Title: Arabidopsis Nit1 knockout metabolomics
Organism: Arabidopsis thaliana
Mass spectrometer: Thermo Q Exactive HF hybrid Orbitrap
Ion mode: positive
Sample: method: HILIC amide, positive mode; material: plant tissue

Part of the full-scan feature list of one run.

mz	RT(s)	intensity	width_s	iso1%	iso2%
301.1584	333	3.7e6	3	-	-
245.1499	333	1.9e6	6	-	-
275.1968	333	1.2e6	6	-	-
90.5343	334	1.5e6	5	-	-
534.4155	334	1.4e6	5	-	-
84.0810	334	9.4e5	8	-	-
278.1698	334	8.8e6	5	-	-
322.1687	334	5.6e6	3	21	-
129.1023	334	2.8e6	9	-	-
87.0748	334	2.6e6	4	-	-
88.3039	334	2.5e6	5	-	-
235.1001	334	1.6e6	3	-	-
87.8488	335	2.8e6	4	-	-
88.3030	335	2.7e6	3	-	-
283.2383	335	1.0e6	6	-	-
88.0800	335	7.6e6	5	-	-
112.0870	336	5.1e6	5	-	-
338.1238	336	1.3e6	6	-	-
500.1764	336	1.0e6	2	-	-
406.1708	336	1.0e6	4	-	-
571.1278	336	9.7e5	3	-	-
185.1651	336	1.3e6	5	-	-
212.0234	337	1.6e6	4	-	-
313.0324	337	4.4e6	4	10	-
320.1344	337	3.7e6	4	16	-
229.1074	337	2.2e6	4	12	-
374.0765	337	2.1e6	3	-	-
386.1449	338	1.8e6	3	17	-
145.0497	338	1.7e6	4	-	-
312.1292	338	1.6e6	4	-	-
303.0845	338	1.5e6	3	14	30
85.0285	338	9.9e5	3	-	-
100.0758	338	8.3e6	2	-	-
379.0430	338	3.3e6	3	15	-
287.1104	338	3.0e6	3	13	-
368.1919	338	2.0e6	3	17	-
298.1150	338	1.9e6	3	-	-
179.0739	338	1.8e6	3	-	-
363.0691	338	1.6e6	3	14	-
345.1297	338	1.5e6	3	24	-
161.0632	338	1.5e6	3	-	-
118.0863	338	1.5e6	8	-	-
556.2395	338	1.2e6	4	31	-
466.2934	338	5.0e6	2	22	-
156.1133	338	5.0e6	7	6	-
219.1529	338	3.5e6	3	13	-
452.1302	338	3.0e6	2	17	-
386.1196	338	1.4e6	2	-	-
444.2445	338	1.3e6	4	22	-
92.0370	338	1.2e6	7	-	-
430.1569	338	1.1e6	4	-	-
130.0500	339	6.3e6	6	-	-
134.1177	339	1.1e6	5	-	-
268.1040	339	1.4e6	3	-	-
611.2199	340	1.2e6	2	-	-
224.0912	341	4.3e6	3	-	-
95.0241	341	2.3e6	4	-	-
199.1888	341	1.2e6	38	-	-
94.0401	341	1.0e6	3	-	-
100.0758	341	8.4e6	4	-	-
113.0476	341	5.5e6	3	7	-
614.2450	341	1.2e6	3	26	-
568.2509	342	3.1e6	2	28	-
120.1020	342	1.8e6	7	-	-
319.1075	342	1.2e6	2	-	-
74.0601	342	4.5e6	1	-	-
191.1431	342	2.5e6	4	15	-
457.2073	342	8.7e6	5	24	3
250.1288	342	8.5e6	4	12	-
208.0641	342	2.5e6	3	-	-
237.1124	342	2.2e6	4	22	-
439.1967	342	2.2e6	3	22	-
474.2338	342	1.8e6	4	22	-
473.2022	342	1.7e6	4	22	-
490.2288	342	1.6e6	6	33	-
225.1486	342	1.4e6	4	-	-
232.1197	342	1.3e6	16	-	-
133.1013	342	1.1e6	3	-	-
114.0373	344	7.2e6	3	3	-
163.0401	344	5.0e6	3	-	-
422.0612	344	4.2e6	3	16	13
294.1008	344	4.1e6	3	11	-
82.0652	344	4.0e6	3	4	-
87.0264	344	2.6e6	3	-	-
309.0829	344	2.1e6	3	6	-
81.0216	344	1.8e6	3	-	-
178.0357	344	1.8e6	3	-	-
85.5241	344	1.8e6	3	-	-
504.1572	344	1.6e6	3	24	-
209.1539	344	1.4e6	6	11	-
147.0766	344	1.3e6	4	-	-
404.0505	344	1.3e6	3	-	-
291.0723	344	1.3e6	3	-	-
81.0231	344	1.2e6	3	-	-
406.0482	344	1.1e6	2	-	-
103.0577	344	1.0e6	4	-	-
85.5258	344	1.0e6	3	-	-
356.0661	344	9.6e5	3	-	-
128.0530	344	9.5e5	3	-	-
130.0686	344	2.1e6	4	-	-
113.0710	344	1.6e6	1	-	-
212.0590	344	1.4e6	4	-	-
422.1661	345	1.6e6	3	19	-
456.1143	345	9.7e5	3	-	-
314.1815	345	1.1e6	4	-	-
160.0759	345	7.0e6	3	11	-
119.0163	345	2.7e6	3	7	-
272.1132	345	2.4e6	3	13	-
113.0711	346	6.8e6	3	-	-
146.0635	346	4.4e6	31	-	-
479.1190	346	1.0e6	3	-	-
100.0758	347	8.0e6	5	-	-
143.0341	347	2.4e6	2	8	-
575.5042	347	4.6e6	3	36	9
119.0163	347	2.8e6	5	-	-
235.1192	347	1.5e6	3	13	13
463.1241	347	1.5e6	3	22	-
388.1607	348	7.6e6	3	18	3
573.4884	348	4.9e6	3	41	-
343.0886	348	3.2e6	4	13	9
631.2769	348	2.3e6	3	42	-
852.5596	348	2.0e6	3	46	12
102.1279	348	2.0e6	8	9	-
850.5448	348	1.9e6	3	48	-
298.1500	348	1.7e6	14	14	-
492.2083	348	1.1e6	2	29	-
833.5183	348	1.1e6	3	49	-
835.5334	348	9.8e5	3	52	-
305.0871	349	6.3e6	7	12	3
156.1133	349	4.6e6	16	-	-
143.0341	349	3.2e6	5	-	-
490.2289	349	2.0e6	3	24	-
84.0445	349	1.7e6	60	-	-
170.1177	349	1.6e6	24	-	-
262.1190	349	1.4e6	3	12	-
205.1226	349	1.3e6	3	14	-
384.1656	349	1.3e6	6	-	-
263.1791	349	1.0e6	4	15	-
305.1499	349	1.0e6	4	20	-
100.0758	350	8.0e6	4	-	-
144.9823	350	1.7e6	13	-	-
161.0922	351	8.4e6	3	5	-
144.0657	351	2.9e6	3	6	-
152.0741	351	2.8e6	4	-	-
338.1238	351	1.9e6	3	20	-
409.1109	351	1.6e6	4	19	-
500.1767	351	1.5e6	3	-	-
180.0868	351	1.2e6	3	-	-
425.0847	351	1.1e6	3	23	-
265.1186	351	1.7e6	3	-	-
381.2025	351	1.4e6	3	23	-
339.0715	351	1.1e6	4	-	-
422.2026	351	1.0e6	3	29	-
358.1499	352	4.8e6	6	20	3
501.1873	352	2.1e6	3	28	-
116.0707	352	1.1e6	16	-	-
202.1262	352	1.0e6	7	-	-
471.1768	352	1.0e6	3	28	-
158.0272	352	5.5e6	24	-	-
382.1898	352	2.7e6	3	19	5
220.1367	352	2.4e6	4	16	-
172.0969	353	4.3e6	4	9	-
277.1285	353	3.2e6	5	-	-
134.0635	353	2.0e6	4	8	-
102.0915	353	1.0e6	6	-	-
115.0755	353	9.6e5	5	-	-
126.0663	354	8.1e6	4	6	-
130.0500	354	5.7e6	13	-	-
314.0920	354	1.8e6	3	13	-
633.2926	354	1.5e6	4	33	-
104.1071	354	1.5e6	8	-	-
339.1080	354	1.3e6	5	20	-
165.0946	354	4.2e6	3	12	3
374.1449	354	2.3e6	3	16	-
327.1475	354	1.9e6	3	-	-
310.0780	354	1.4e6	3	-	-
91.0543	354	1.2e6	3	-	-
385.1245	354	1.1e6	6	18	-
552.2081	355	2.3e6	3	32	11
287.0552	355	4.6e6	3	17	-
66.1279	355	2.8e6	3	-	-
449.1084	355	1.9e6	4	22	-
66.1291	355	1.3e6	3	-	-
186.0222	355	1.3e6	3	-	-
367.1688	355	1.2e6	4	10	-
148.0606	355	1.1e6	8	-	-
148.7887	355	1.0e6	3	-	-
363.0690	356	6.7e6	3	15	-
209.0703	356	2.7e6	6	-	-
703.1488	356	2.5e6	5	31	-
340.0793	356	2.1e6	5	-	-
399.1881	356	2.0e6	4	-	-
236.1316	356	1.6e6	4	-	-
305.1500	356	1.4e6	2	22	-
424.1817	356	1.4e6	4	21	-
386.1449	356	1.4e6	20	21	-
541.3590	356	1.0e6	4	-	-
539.3429	356	9.4e5	2	-	-
219.1162	356	1.2e6	3	20	-
130.0500	357	5.9e6	13	-	-
175.0391	357	8.0e6	6	10	-
354.1762	357	7.4e6	3	17	-
147.0442	357	4.2e6	6	9	-
119.0493	357	2.4e6	6	10	-
130.0652	357	2.4e6	1	-	-
175.1483	358	3.6e6	2	14	-
175.1442	358	1.0e6	2	-	-
383.1275	358	4.3e6	2	21	-
500.1553	358	2.7e6	2	35	-
366.1011	358	2.2e6	2	21	-
344.1027	358	1.9e6	3	-	-
381.2024	358	1.5e6	2	27	-
245.1862	358	1.5e6	3	-	-
365.0928	358	1.5e6	2	-	-
219.0590	358	1.3e6	4	-	-
325.1397	358	1.1e6	3	-	-
132.0808	358	1.0e6	2	-	-
171.0918	358	9.9e5	2	-	-
140.0707	358	9.4e5	4	-	-
221.0844	358	3.1e6	3	9	-
558.1910	358	2.0e6	2	28	27
396.1384	358	9.7e5	2	-	-
165.0582	359	7.4e6	4	8	5
147.0475	359	6.4e6	4	6	4
479.0794	359	4.4e6	2	15	9
496.1058	359	4.4e6	2	23	-
381.1118	359	3.6e6	3	19	-
478.2129	359	2.3e6	2	34	-
99.7784	359	1.5e6	2	-	-
380.1040	359	1.4e6	3	-	-
448.2023	359	2.0e6	2	-	-
528.1803	359	1.2e6	2	27	-
118.0652	360	2.2e6	15	-	-
117.0573	360	1.1e6	4	-	-
119.0526	360	9.6e5	5	-	-
483.1219	360	4.8e6	2	20	10
449.0687	360	4.0e6	3	17	8
351.1014	360	2.6e6	3	16	-
418.1918	360	2.5e6	2	38	-
470.1451	360	2.0e6	3	30	-
174.0374	360	1.6e6	3	-	-
321.1444	360	1.4e6	6	26	-
92.2759	360	1.3e6	3	-	-
162.0373	360	1.0e6	3	-	-
485.1658	361	6.1e6	5	29	-
355.1869	361	2.8e6	3	16	-
189.0482	361	2.0e6	3	-	-
498.1699	361	1.9e6	3	26	-
377.1458	361	1.8e6	3	22	-
350.0935	361	1.3e6	3	-	-
222.0798	361	9.9e5	14	-	-
208.0572	361	9.4e5	3	-	-
498.0929	361	6.6e6	3	19	-
418.1362	361	2.1e6	3	25	-
328.0885	362	3.2e6	3	13	7
90.0915	362	2.3e6	4	-	-
150.0208	362	1.0e6	2	-	-
432.1504	362	9.8e5	4	25	-
100.0758	362	8.1e6	7	-	-
388.1241	362	2.1e6	3	19	-
141.0869	362	1.9e6	5	-	-
352.1605	362	1.0e6	3	-	-
156.1133	363	4.2e6	2	8	-
387.1398	363	2.8e6	2	17	-
234.0988	363	2.3e6	3	10	-
635.2716	363	1.2e6	3	44	-
502.1924	364	6.4e6	3	26	6
507.1478	364	4.0e6	2	23	-
367.1691	364	3.5e6	4	21	5
530.2244	364	2.0e6	3	24	-
529.2032	364	1.1e6	2	-	-
206.1212	364	9.7e5	3	-	-
190.0501	364	8.4e6	2	12	-
523.1218	364	4.8e6	2	27	8
132.1020	364	9.6e5	4	-	-
325.1033	365	2.4e6	3	20	-
102.1279	365	1.8e6	12	-	-
160.1333	365	2.2e6	3	-	-
379.0430	365	3.3e6	5	17	7
516.1804	365	2.4e6	3	28	-
360.1656	365	1.8e6	4	21	-
148.0606	365	1.1e6	8	-	-
363.0691	365	9.4e5	5	-	-
418.1362	366	6.7e6	2	21	-
355.1867	366	1.7e6	2	21	-
568.2606	366	1.4e6	2	30	-
348.2748	366	1.4e6	4	23	-
400.1469	366	1.1e6	3	-	-
573.2158	366	9.7e5	2	25	-
262.1189	366	1.6e6	3	14	-
356.1344	366	1.4e6	3	-	-
334.1501	366	9.6e5	2	-	-
472.1611	367	2.9e6	5	25	7
170.0926	367	2.4e6	3	7	-
140.0344	367	1.3e6	3	-	-
563.1698	367	1.3e6	3	28	-
581.1806	367	1.1e6	3	27	-
342.1350	367	1.0e6	3	36	-
340.1430	367	9.5e5	3	17	-
501.1873	367	1.4e6	2	-	-
174.1370	367	1.2e6	3	-	-
487.1927	368	1.1e6	3	29	-
333.1561	368	1.1e6	3	18	-
130.0501	368	4.7e6	3	-	-
76.0758	369	5.4e6	1	-	-
153.0409	369	1.2e6	2	-	-
502.1714	369	3.0e6	5	25	6
561.2197	369	3.0e6	3	34	6
566.2451	369	1.5e6	2	25	-
540.1275	369	1.3e6	5	34	-
471.1438	370	2.0e6	3	-	-
120.1020	370	1.9e6	2	-	-
417.1332	370	1.6e6	3	-	-
497.0900	370	1.4e6	2	21	-
309.0908	370	9.7e5	3	17	-
118.0864	370	1.6e6	26	-	-
102.1278	370	1.5e6	3	-	-
378.1400	371	1.7e6	2	16	-
270.1550	371	1.6e6	3	-	-
74.0965	371	9.7e5	14	-	-
429.0765	371	4.1e6	2	13	15
413.1026	371	2.3e6	2	-	-
608.1594	371	1.7e6	2	-	-
374.1448	372	8.4e6	3	18	-
87.0681	372	1.4e6	1	-	-
239.1126	372	1.4e6	5	-	-
422.1626	372	2.2e6	2	-	-
159.1241	372	1.4e6	3	-	-
192.7519	373	4.4e6	5	-	-
195.3122	373	3.4e6	3	-	-
114.0915	374	5.3e6	5	-	-
215.0867	374	2.9e6	6	-	-
98.0288	374	2.6e6	5	-	-
98.0308	374	2.2e6	5	-	-
781.2331	374	2.0e6	4	-	-
199.4610	374	4.2e6	5	-	-
65.1292	374	2.5e6	5	-	-
67.2064	374	9.4e5	5	-	-
381.8422	374	2.0e6	4	-	-
87.0683	375	4.5e6	6	-	-
178.1263	375	4.5e6	3	-	-
589.1764	375	3.4e6	5	-	-
67.2054	375	2.1e6	5	-	-
98.2789	375	1.5e6	5	-	-
65.1302	375	1.4e6	4	-	-
196.0160	376	5.8e6	7	-	-
152.0377	376	3.8e6	5	-	-
395.1117	376	3.0e6	5	-	-
98.2770	376	1.9e6	5	-	-
86.0603	376	1.3e6	10	-	-
310.1653	377	5.1e6	3	38	-
364.1241	377	2.1e6	1	-	-
389.0038	377	1.8e6	4	-	-
195.3119	377	3.9e6	4	-	-
196.8205	377	3.5e6	3	-	-
393.2551	377	1.7e6	3	-	-
196.0412	378	1.7e6	3	-	-
88.0758	378	7.3e6	2	-	-
158.0271	378	4.9e6	3	-	-
163.0604	379	1.0e6	3	-	-
196.8240	379	1.1e6	3	-	-
239.1127	380	6.6e6	4	-	-
150.0551	380	5.9e6	3	8	-
151.0789	380	4.6e6	4	-	-
507.1648	380	1.7e6	3	-	-
145.0496	380	1.6e6	4	-	-
85.0285	380	1.5e6	4	-	-
508.1885	380	1.2e6	3	-	-
283.1324	380	1.2e6	10	-	-
487.1926	380	6.7e6	2	25	-
313.1319	380	3.3e6	3	25	-
215.1505	380	3.1e6	3	-	-
168.0657	380	2.8e6	3	-	-
326.1271	380	1.1e6	3	-	-
205.1007	381	5.7e6	3	8	-
400.1574	381	2.2e6	3	16	-
164.1283	381	1.2e6	5	-	-
180.1018	381	1.0e6	3	-	-
152.0568	382	8.2e6	2	5	-
408.1153	382	5.7e6	2	20	-
207.1380	382	2.3e6	3	-	-
473.2021	382	1.7e6	2	-	-
231.1340	382	1.0e6	3	-	-
347.1135	382	7.3e6	3	13	-
429.0766	382	7.0e6	7	-	-
619.2766	382	6.3e6	3	34	8
608.1593	382	4.5e6	7	-	-
146.0635	382	4.1e6	7	-	-
814.3332	382	3.6e6	3	41	14
118.0652	382	2.1e6	12	-	-
100.0758	383	8.6e6	4	-	-
483.1647	383	4.4e6	3	18	-
210.0876	383	1.8e6	4	6	-
406.1358	383	1.2e6	3	-	-
403.1173	383	1.6e6	3	20	-
102.1279	383	1.5e6	12	-	-
413.1027	384	6.3e6	10	15	-
309.1572	384	1.5e6	3	34	-
480.1693	384	1.2e6	2	20	-
430.0796	384	1.2e6	7	-	-
